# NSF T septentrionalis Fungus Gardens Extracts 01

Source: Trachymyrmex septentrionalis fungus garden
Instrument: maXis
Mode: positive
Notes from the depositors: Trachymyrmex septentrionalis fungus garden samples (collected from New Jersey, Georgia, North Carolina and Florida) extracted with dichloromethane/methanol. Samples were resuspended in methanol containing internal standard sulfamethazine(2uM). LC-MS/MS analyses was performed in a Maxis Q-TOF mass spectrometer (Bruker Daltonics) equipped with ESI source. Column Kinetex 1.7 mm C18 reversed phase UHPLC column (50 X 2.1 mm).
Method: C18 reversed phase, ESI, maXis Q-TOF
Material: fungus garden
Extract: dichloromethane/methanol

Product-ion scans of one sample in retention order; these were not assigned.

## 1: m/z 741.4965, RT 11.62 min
- [741.497,100]
- [739.482,6]
- [720.516,6]
- [195.004,4]
- [738.632,4]
- [475.393,3]
- [739.636,3]
- [474.391,3]
- [347.297,3]
- [445.346,3]

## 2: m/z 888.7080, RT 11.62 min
- [283.263,100]
- [307.263,96]
- [284.267,37]
- [309.276,35]
- [886.658,22]
- [885.653,20]
- [281.247,20]
- [308.269,15]
- [289.253,9]
- [305.257,7]

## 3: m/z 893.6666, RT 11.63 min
- [893.666,100]
- [283.263,9]
- [307.262,7]
- [891.697,6]
- [308.266,6]
- [309.273,4]
- [284.265,3]
- [351.296,2]
- [213.011,1]
- [637.465,1]

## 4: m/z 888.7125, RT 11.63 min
- [283.263,100]
- [307.261,97]
- [284.267,13]
- [308.266,12]
- [309.278,9]
- [281.246,8]
- [885.658,6]
- [888.713,5]

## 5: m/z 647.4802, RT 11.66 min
- [577.480,100]
- [578.482,20]
- [225.094,20]
- [199.076,15]
- [579.509,13]
- [264.109,12]
- [304.141,12]
- [293.144,11]
- [365.359,9]
- [397.146,9]

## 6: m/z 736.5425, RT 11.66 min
- [719.517,100]
- [720.516,43]
- [593.385,21]
- [579.360,16]
- [467.232,14]
- [594.373,12]
- [341.247,10]
- [721.520,7]
- [580.365,6]
- [733.433,6]

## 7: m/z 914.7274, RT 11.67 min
- [309.279,100]
- [307.263,82]
- [310.281,20]
- [308.265,17]
- [914.722,8]
- [351.289,4]

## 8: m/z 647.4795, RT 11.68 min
- [577.482,100]
- [578.485,24]
- [364.356,15]
- [317.190,10]
- [225.093,7]
- [211.153,7]
- [313.288,6]
- [633.515,6]
- [235.135,5]
- [365.369,5]

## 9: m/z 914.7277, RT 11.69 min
- [309.279,100]
- [307.262,82]
- [310.282,23]
- [308.267,15]
- [914.723,6]

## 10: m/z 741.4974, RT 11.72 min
- [741.496,100]
- [738.624,2]
- [720.513,2]
- [549.486,2]
- [594.362,2]
- [739.472,1]
- [722.527,1]
- [687.471,1]
- [674.373,1]
- [273.150,1]

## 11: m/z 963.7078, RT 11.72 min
- [963.709,100]
- [309.276,21]
- [308.267,16]
- [307.262,11]
- [310.278,9]
- [961.701,5]
- [960.769,4]
- [959.756,3]
- [311.276,3]
- [959.649,3]

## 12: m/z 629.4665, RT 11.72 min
- [629.467,100]
- [489.306,78]
- [490.323,24]
- [265.190,23]
- [349.152,16]
- [362.271,16]
- [340.164,15]
- [533.318,13]
- [242.153,12]
- [589.400,11]

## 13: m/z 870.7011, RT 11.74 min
- [309.278,100]
- [307.262,61]
- [310.281,16]
- [308.265,13]
- [311.290,7]

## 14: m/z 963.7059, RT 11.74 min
- [963.714,100]
- [307.261,19]
- [309.280,18]
- [310.276,14]
- [308.261,7]
- [283.270,5]
- [727.460,5]
- [290.267,5]
- [958.909,4]
- [241.169,4]

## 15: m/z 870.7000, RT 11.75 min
- [309.278,100]
- [307.263,81]
- [310.280,19]
- [308.265,17]
- [311.291,10]

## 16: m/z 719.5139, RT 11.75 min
- [579.359,100]
- [705.499,88]
- [719.508,63]
- [453.213,51]
- [593.367,44]
- [580.368,33]
- [594.376,33]
- [706.502,25]
- [327.072,24]
- [467.232,18]

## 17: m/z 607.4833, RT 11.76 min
- [271.111,100]
- [215.048,92]
- [605.504,24]
- [216.051,16]
- [272.102,15]
- [438.146,10]
- [590.520,8]
- [587.671,8]
- [296.298,8]
- [558.486,8]

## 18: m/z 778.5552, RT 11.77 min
- [719.515,100]
- [720.516,51]
- [593.368,38]
- [579.359,22]
- [721.518,20]
- [594.372,20]
- [776.648,16]
- [774.620,13]
- [741.502,12]
- [775.620,11]

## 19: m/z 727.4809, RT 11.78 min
- [727.482,100]
- [685.438,3]
- [271.108,2]
- [706.497,2]
- [711.456,2]
- [725.556,2]
- [725.590,2]
- [703.285,2]
- [355.313,2]
- [707.501,1]

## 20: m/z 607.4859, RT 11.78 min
- [215.048,100]
- [271.109,41]
- [605.504,7]
- [187.021,6]
- [591.392,5]
- [216.047,5]
- [308.308,5]
- [591.456,4]
- [307.259,4]
- [591.529,4]

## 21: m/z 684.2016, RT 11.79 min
- [359.028,100]
- [355.070,56]
- [341.019,51]
- [429.088,43]
- [239.095,40]
- [360.027,37]
- [225.043,29]
- [299.062,20]
- [285.012,19]
- [418.997,19]

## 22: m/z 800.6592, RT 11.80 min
- [307.262,100]
- [283.260,80]
- [683.419,51]
- [284.267,24]
- [308.267,21]
- [787.479,20]
- [741.498,20]
- [557.293,10]
- [719.521,7]
- [709.456,7]

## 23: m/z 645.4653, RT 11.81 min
- [577.477,100]
- [364.357,42]
- [578.483,41]
- [201.029,28]
- [225.093,20]
- [580.476,18]
- [285.252,17]
- [643.577,16]
- [579.487,15]
- [642.570,15]

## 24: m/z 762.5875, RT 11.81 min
- [762.584,100]
- [705.495,28]
- [453.221,26]
- [579.358,26]
- [719.517,21]
- [650.462,19]
- [651.454,18]
- [720.520,15]
- [580.368,15]
- [593.367,14]

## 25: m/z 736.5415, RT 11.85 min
- [719.515,100]
- [593.372,53]
- [720.517,45]
- [579.357,29]
- [594.378,23]
- [467.231,17]
- [721.519,13]
- [453.222,12]
- [580.369,8]
- [327.077,5]

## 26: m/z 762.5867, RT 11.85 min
- [762.588,100]
- [705.496,13]
- [650.455,13]
- [593.375,10]
- [719.515,10]
- [720.505,9]
- [706.518,8]
- [579.358,8]
- [759.632,4]
- [482.389,4]

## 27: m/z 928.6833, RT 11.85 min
- [928.681,100]
- [926.663,20]
- [816.556,10]
- [925.709,10]
- [924.741,8]
- [288.154,7]
- [331.119,6]
- [868.660,6]
- [372.098,5]
- [265.245,5]

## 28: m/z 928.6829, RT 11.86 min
- [928.684,100]
- [926.674,25]
- [363.166,12]
- [296.087,11]
- [225.147,8]
- [925.666,8]
- [868.679,7]
- [362.141,7]
- [600.508,6]
- [273.222,6]

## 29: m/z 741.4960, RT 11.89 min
- [741.496,100]
- [721.528,2]
- [738.619,2]
- [720.513,1]
- [594.371,1]
- [549.486,1]
- [739.478,1]
- [454.223,1]
- [655.386,1]
- [722.526,1]

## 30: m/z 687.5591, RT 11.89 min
- [685.434,100]
- [687.562,76]
- [573.481,24]
- [545.440,17]
- [643.438,15]
- [505.336,15]
- [523.468,13]
- [539.854,11]
- [213.113,11]
- [447.290,11]

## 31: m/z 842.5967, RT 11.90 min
- [719.530,100]
- [219.171,41]
- [839.683,36]
- [720.521,32]
- [840.554,29]
- [840.701,29]
- [838.668,28]
- [579.362,23]
- [283.261,23]
- [683.441,23]

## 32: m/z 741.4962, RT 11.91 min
- [741.497,100]
- [720.519,3]
- [738.619,1]
- [739.628,1]
- [721.522,1]
- [580.363,1]
- [739.496,1]
- [737.485,1]
- [454.230,1]
- [195.000,1]

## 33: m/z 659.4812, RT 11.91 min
- [591.494,100]
- [592.497,58]
- [327.066,14]
- [593.501,13]
- [195.077,10]
- [285.136,10]
- [545.384,8]
- [305.149,8]
- [656.564,7]
- [408.244,7]

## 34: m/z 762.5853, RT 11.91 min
- [762.589,100]
- [579.359,50]
- [719.518,41]
- [593.373,32]
- [705.504,28]
- [720.527,25]
- [594.371,23]
- [453.248,18]
- [706.503,17]
- [453.213,17]

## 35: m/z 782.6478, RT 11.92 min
- [309.278,100]
- [307.263,79]
- [310.280,25]
- [720.516,17]
- [741.491,14]
- [719.508,8]
- [308.271,7]
- [594.379,5]
- [625.527,5]
- [780.530,4]

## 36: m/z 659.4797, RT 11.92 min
- [591.497,100]
- [592.494,38]
- [197.059,16]
- [195.089,12]
- [315.231,9]
- [246.100,8]
- [216.057,7]
- [175.016,7]
- [279.069,7]
- [593.508,6]

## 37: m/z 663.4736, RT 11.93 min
- [499.319,100]
- [241.083,97]
- [351.300,88]
- [369.308,87]
- [352.285,83]
- [333.287,75]
- [219.173,71]
- [301.055,67]
- [267.138,62]
- [291.136,59]

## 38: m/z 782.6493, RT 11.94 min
- [309.279,100]
- [307.260,67]
- [720.508,23]
- [308.272,16]
- [310.280,16]
- [741.493,14]
- [594.374,13]
- [719.511,12]
- [625.518,8]
- [742.497,7]

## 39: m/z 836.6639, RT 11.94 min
- [836.662,100]
- [832.627,74]
- [833.616,45]
- [834.612,39]
- [267.079,11]
- [292.234,10]
- [834.505,9]
- [705.520,8]
- [693.591,8]
- [548.422,8]

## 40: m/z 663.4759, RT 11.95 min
- [351.298,100]
- [369.308,95]
- [499.311,87]
- [523.470,83]
- [483.264,80]
- [592.498,67]
- [219.172,62]
- [387.318,55]
- [593.500,54]
- [241.081,52]

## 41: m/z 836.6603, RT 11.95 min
- [836.668,100]
- [832.626,45]
- [833.633,45]
- [834.707,13]
- [269.254,11]
- [834.617,10]
- [719.509,10]
- [834.658,8]
- [316.123,8]
- [477.324,8]

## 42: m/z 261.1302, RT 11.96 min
- [261.126,100]
- [184.099,12]
- [219.181,9]
- [205.112,9]
- [259.194,6]

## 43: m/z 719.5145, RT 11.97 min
- [717.559,100]
- [719.510,81]
- [717.486,70]
- [593.372,60]
- [579.359,30]
- [594.377,26]
- [467.238,25]
- [327.076,23]
- [580.361,23]
- [453.214,19]

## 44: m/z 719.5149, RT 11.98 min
- [717.489,100]
- [717.559,89]
- [719.514,73]
- [593.378,69]
- [453.221,49]
- [579.356,47]
- [594.380,44]
- [591.484,39]
- [207.148,21]
- [580.356,20]

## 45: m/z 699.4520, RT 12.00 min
- [699.450,100]
- [274.263,8]
- [331.206,7]
- [307.263,6]
- [538.327,6]
- [545.502,6]
- [376.260,5]
- [404.350,5]
- [490.114,5]
- [365.362,5]

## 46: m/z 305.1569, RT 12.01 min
- [305.159,100]
- [233.903,14]
- [265.157,12]
- [215.989,10]
- [245.184,10]
- [191.103,8]
- [98.954,7]
- [290.237,7]
- [212.234,6]
- [287.120,6]

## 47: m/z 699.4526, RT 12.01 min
- [699.451,100]
- [577.511,8]
- [599.504,4]
- [238.126,4]
- [576.491,4]
- [325.290,4]
- [279.234,4]
- [536.474,3]
- [551.340,3]
- [415.214,3]

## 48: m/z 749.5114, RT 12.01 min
- [717.484,100]
- [718.485,51]
- [747.487,21]
- [745.583,14]
- [746.575,13]
- [733.529,13]
- [746.658,9]
- [719.486,8]
- [709.558,8]
- [593.393,8]

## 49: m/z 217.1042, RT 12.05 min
- [217.102,100]
- [174.097,16]
- [177.116,11]
- [215.128,11]

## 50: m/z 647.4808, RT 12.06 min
- [364.357,100]
- [225.089,40]
- [645.485,29]
- [187.078,26]
- [201.027,24]
- [509.447,24]
- [365.367,21]
- [189.159,19]
- [591.489,19]
- [279.941,19]

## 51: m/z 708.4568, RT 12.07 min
- [708.453,100]
- [706.481,17]
- [706.436,15]
- [706.818,13]
- [549.502,11]
- [706.131,10]
- [571.466,9]
- [590.517,9]
- [611.505,8]
- [401.210,8]

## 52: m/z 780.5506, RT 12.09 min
- [195.000,100]
- [719.518,91]
- [593.371,74]
- [741.496,71]
- [720.523,70]
- [589.523,68]
- [625.513,60]
- [780.545,57]
- [617.557,57]
- [579.359,49]

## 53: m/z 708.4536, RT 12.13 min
- [708.454,100]
- [571.468,14]
- [706.147,13]
- [706.484,10]
- [438.204,10]
- [611.500,8]
- [452.207,7]
- [549.495,7]
- [387.185,6]
- [299.259,5]

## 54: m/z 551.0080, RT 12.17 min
- [549.487,100]
- [453.949,67]
- [441.468,60]
- [387.108,57]
- [545.947,57]
- [451.481,56]
- [280.297,56]
- [450.473,56]
- [442.460,55]
- [386.460,53]

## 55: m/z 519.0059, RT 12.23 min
- [395.481,100]
- [386.477,98]
- [451.494,73]
- [214.917,58]
- [442.513,44]
- [436.768,40]
- [498.496,33]
- [495.657,32]
- [396.351,31]
- [419.114,31]

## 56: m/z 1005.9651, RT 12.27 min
- [1005.957,100]
- [943.993,92]
- [225.012,20]
- [922.008,19]
- [214.912,19]
- [443.679,18]
- [917.998,17]
- [687.849,17]
- [456.801,17]
- [944.996,17]

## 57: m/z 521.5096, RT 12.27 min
- [442.486,100]
- [424.475,70]
- [433.475,51]
- [451.493,44]
- [395.478,36]
- [433.937,33]
- [395.990,31]
- [443.499,27]
- [404.488,27]
- [510.389,25]

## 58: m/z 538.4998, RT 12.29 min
- [424.475,100]
- [442.959,36]
- [386.476,35]
- [480.486,34]
- [489.495,32]
- [414.970,31]
- [317.078,31]
- [454.933,29]
- [202.934,29]
- [535.407,29]

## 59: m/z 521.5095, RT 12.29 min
- [395.480,100]
- [386.476,83]
- [424.475,64]
- [442.481,45]
- [423.472,40]
- [451.494,36]
- [442.977,32]
- [498.497,31]
- [368.985,28]
- [429.298,27]

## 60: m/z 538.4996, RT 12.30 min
- [424.474,100]
- [395.476,95]
- [433.477,88]
- [441.503,86]
- [489.485,80]
- [442.491,70]
- [442.720,64]
- [507.494,64]
- [480.484,60]
- [386.470,59]

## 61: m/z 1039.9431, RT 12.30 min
- [1021.919,100]
- [1039.941,89]
- [977.937,51]
- [1022.943,46]
- [995.962,43]
- [922.021,43]
- [978.939,19]
- [915.933,18]
- [897.916,16]
- [996.367,16]

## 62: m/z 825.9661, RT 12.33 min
- [825.967,100]
- [651.692,10]
- [822.015,8]
- [609.920,6]
- [633.706,6]
- [362.879,6]
- [230.884,6]
- [635.107,5]
- [590.613,5]
- [505.708,5]

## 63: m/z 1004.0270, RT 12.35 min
- [943.990,100]
- [945.012,26]
- [893.365,15]
- [984.005,15]
- [754.587,14]
- [1001.971,11]
- [1001.927,10]
- [923.008,10]
- [820.657,10]
- [447.942,9]

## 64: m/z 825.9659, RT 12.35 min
- [825.965,100]
- [822.014,10]
- [450.200,8]
- [789.268,6]
- [693.954,5]
- [248.899,5]
- [636.060,5]
- [658.750,5]
- [552.524,5]
- [715.534,5]

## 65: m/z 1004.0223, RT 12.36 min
- [943.989,100]
- [944.978,17]
- [1001.961,16]
- [722.676,11]
- [983.908,11]
- [922.016,10]
- [777.626,9]
- [902.006,9]
- [652.877,8]
- [460.136,8]

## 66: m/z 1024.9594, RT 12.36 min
- [1001.949,100]
- [1005.970,43]
- [983.926,42]
- [1024.963,37]
- [1002.943,35]
- [1011.934,34]
- [922.021,25]
- [1012.956,23]
- [1003.933,20]
- [797.711,17]

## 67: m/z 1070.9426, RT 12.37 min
- [1011.904,100]
- [1029.931,70]
- [1047.921,65]
- [1049.916,49]
- [1005.962,29]
- [1031.975,28]
- [1012.903,27]
- [1013.921,24]
- [1031.901,24]
- [922.020,22]

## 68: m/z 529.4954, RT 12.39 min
- [395.483,100]
- [424.475,77]
- [433.482,63]
- [442.473,57]
- [441.996,34]
- [407.074,33]
- [396.772,31]
- [480.495,29]
- [453.942,27]
- [274.902,27]

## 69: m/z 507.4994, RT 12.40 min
- [424.465,100]
- [395.486,52]
- [442.517,50]
- [399.803,47]
- [403.758,41]
- [407.754,39]
- [357.231,38]
- [395.974,37]
- [433.508,36]
- [302.819,34]

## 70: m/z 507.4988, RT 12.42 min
- [424.479,100]
- [451.501,33]
- [424.980,33]
- [442.489,25]
- [384.310,22]
- [453.967,22]
- [480.468,18]
- [417.830,18]
- [366.379,17]
- [452.013,17]

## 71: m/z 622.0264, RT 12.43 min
- [622.028,100]
- [528.877,12]
- [318.789,11]
- [521.218,10]
- [576.639,9]
- [424.994,9]
- [280.823,7]
- [396.119,7]
- [458.224,7]
- [548.858,7]

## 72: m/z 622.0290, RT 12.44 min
- [622.029,100]
- [540.014,22]
- [207.945,10]
- [499.798,10]
- [413.980,10]
- [368.454,9]
- [449.015,9]
- [440.942,8]
- [477.981,8]
- [510.176,8]

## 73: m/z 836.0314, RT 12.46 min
- [808.000,100]
- [836.031,66]
- [808.998,24]
- [307.993,15]
- [623.385,15]
- [625.372,15]
- [505.349,14]
- [547.858,14]
- [600.204,13]
- [518.876,13]

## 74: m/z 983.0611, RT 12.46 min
- [922.011,100]
- [923.026,33]
- [950.971,19]
- [943.981,18]
- [689.833,16]
- [811.706,15]
- [807.979,15]
- [953.591,14]
- [808.628,13]
- [891.651,13]

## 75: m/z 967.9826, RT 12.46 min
- [922.006,100]
- [923.009,46]
- [807.244,17]
- [731.291,15]
- [949.997,15]
- [419.212,14]
- [700.844,13]
- [911.881,11]
- [753.183,11]
- [520.009,11]

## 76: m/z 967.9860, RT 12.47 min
- [922.010,100]
- [923.001,53]
- [948.970,20]
- [949.040,17]
- [485.740,15]
- [518.997,15]
- [671.748,14]
- [732.234,13]
- [876.285,13]
- [812.268,11]

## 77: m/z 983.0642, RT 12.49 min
- [922.004,100]
- [923.009,37]
- [814.230,15]
- [924.018,12]
- [747.870,11]
- [846.700,11]
- [923.238,11]
- [424.276,10]
- [949.975,9]
- [498.497,9]

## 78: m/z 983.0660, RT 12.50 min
- [922.005,100]
- [923.012,21]
- [922.083,21]
- [944.007,15]
- [502.805,11]
- [678.100,9]
- [915.899,9]
- [951.466,8]
- [633.688,7]
- [745.579,7]

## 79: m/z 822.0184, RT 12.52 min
- [822.023,100]
- [581.931,13]
- [652.273,13]
- [410.797,11]
- [562.856,11]
- [537.870,11]
- [572.776,10]
- [441.122,10]
- [645.194,10]
- [607.796,9]

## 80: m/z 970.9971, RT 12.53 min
- [922.003,100]
- [968.988,30]
- [924.023,27]
- [923.049,25]
- [371.459,23]
- [951.000,22]
- [480.506,20]
- [439.083,17]
- [706.007,17]
- [471.531,15]

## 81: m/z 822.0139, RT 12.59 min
- [822.013,100]
- [321.077,13]
- [597.684,12]
- [503.795,11]
- [383.882,11]
- [296.996,11]
- [369.193,10]
- [618.628,10]
- [597.046,10]
- [561.815,9]

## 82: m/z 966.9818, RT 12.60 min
- [922.015,100]
- [948.994,15]
- [520.205,11]
- [780.839,11]
- [622.030,11]
- [950.497,10]
- [422.423,10]
- [519.505,9]
- [815.507,8]
- [922.995,8]

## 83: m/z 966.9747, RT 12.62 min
- [922.010,100]
- [948.939,18]
- [923.000,14]
- [858.835,13]
- [933.961,11]
- [780.305,11]
- [480.468,11]
- [938.516,10]
- [949.968,10]
- [575.796,9]

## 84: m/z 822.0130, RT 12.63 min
- [822.022,100]
- [548.626,16]
- [693.958,16]
- [474.875,15]
- [644.647,15]
- [575.367,14]
- [689.992,14]
- [638.118,11]
- [517.940,10]
- [628.679,10]

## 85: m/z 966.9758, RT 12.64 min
- [922.017,100]
- [950.960,25]
- [922.992,24]
- [519.003,18]
- [616.830,14]
- [940.977,14]
- [923.040,13]
- [778.918,12]
- [930.237,11]
- [761.318,11]

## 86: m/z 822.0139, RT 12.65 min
- [822.011,100]
- [539.767,13]
- [241.004,12]
- [542.878,9]
- [480.834,9]
- [641.172,9]
- [581.945,9]
- [476.101,9]
- [313.198,8]
- [722.879,7]

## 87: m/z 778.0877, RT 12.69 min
- [693.990,100]
- [694.048,24]
- [695.001,18]
- [561.961,15]
- [612.360,14]
- [669.857,13]
- [338.896,10]
- [539.867,10]
- [579.978,9]
- [548.992,9]

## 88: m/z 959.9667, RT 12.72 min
- [957.986,100]
- [922.024,14]
- [902.040,11]
- [895.719,10]
- [759.614,9]
- [693.215,8]
- [903.051,8]
- [350.894,7]
- [904.115,7]
- [825.618,7]

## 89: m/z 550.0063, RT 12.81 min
- [480.484,100]
- [548.314,40]
- [395.988,39]
- [190.873,34]
- [357.085,32]
- [328.927,31]
- [397.962,31]
- [523.872,29]
- [359.131,27]
- [410.342,26]

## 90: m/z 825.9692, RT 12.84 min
- [825.965,100]
- [821.995,8]
- [693.945,6]
- [644.814,5]
- [823.003,5]
- [822.036,4]
- [258.972,4]
- [668.739,3]
- [467.066,3]
- [583.932,3]

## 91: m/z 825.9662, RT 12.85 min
- [825.966,100]
- [823.004,7]
- [693.951,6]
- [588.897,6]
- [690.997,4]
- [489.059,4]
- [515.786,4]
- [721.105,4]
- [709.843,4]
- [822.012,4]

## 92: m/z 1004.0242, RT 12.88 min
- [943.993,100]
- [945.007,9]
- [630.747,8]
- [485.103,7]
- [510.524,7]
- [735.330,7]
- [830.320,7]
- [812.761,6]
- [765.035,6]
- [921.998,6]

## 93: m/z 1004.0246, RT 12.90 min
- [943.991,100]
- [944.985,12]
- [495.483,10]
- [829.639,9]
- [400.869,7]
- [798.660,7]
- [505.894,7]
- [921.994,7]
- [693.708,7]
- [834.896,7]

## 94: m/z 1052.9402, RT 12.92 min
- [922.013,100]
- [1031.916,36]
- [1029.938,31]
- [499.971,23]
- [1038.953,20]
- [790.005,19]
- [1032.005,19]
- [941.058,18]
- [758.749,17]
- [1030.896,17]

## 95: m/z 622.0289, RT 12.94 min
- [622.030,100]
- [514.821,16]
- [540.043,14]
- [393.071,13]
- [243.950,13]
- [543.802,12]
- [540.015,12]
- [430.838,11]
- [224.961,11]
- [571.862,10]

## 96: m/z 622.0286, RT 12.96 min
- [622.024,100]
- [540.005,34]
- [444.489,19]
- [359.188,13]
- [458.824,13]
- [619.323,13]
- [406.791,12]
- [425.306,11]
- [442.482,11]
- [477.131,9]

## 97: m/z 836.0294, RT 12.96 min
- [808.003,100]
- [836.036,89]
- [809.009,26]
- [588.824,16]
- [216.913,11]
- [729.850,10]
- [543.696,10]
- [496.865,10]
- [668.701,10]
- [758.984,9]

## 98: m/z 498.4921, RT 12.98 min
- [433.872,100]
- [313.007,97]
- [196.999,92]
- [317.140,88]
- [340.946,88]
- [330.791,84]
- [245.986,82]
- [405.891,78]
- [337.019,75]
- [360.934,75]

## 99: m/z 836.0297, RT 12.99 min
- [836.029,100]
- [807.998,91]
- [809.001,33]
- [576.878,21]
- [627.627,20]
- [456.727,16]
- [415.867,14]
- [185.037,14]
- [690.953,12]
- [810.021,12]

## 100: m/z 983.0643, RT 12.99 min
- [922.008,100]
- [923.027,20]
- [944.086,12]
- [765.985,11]
- [718.644,10]
- [944.007,9]
- [483.339,9]
- [508.005,8]
- [788.584,8]
- [748.394,7]
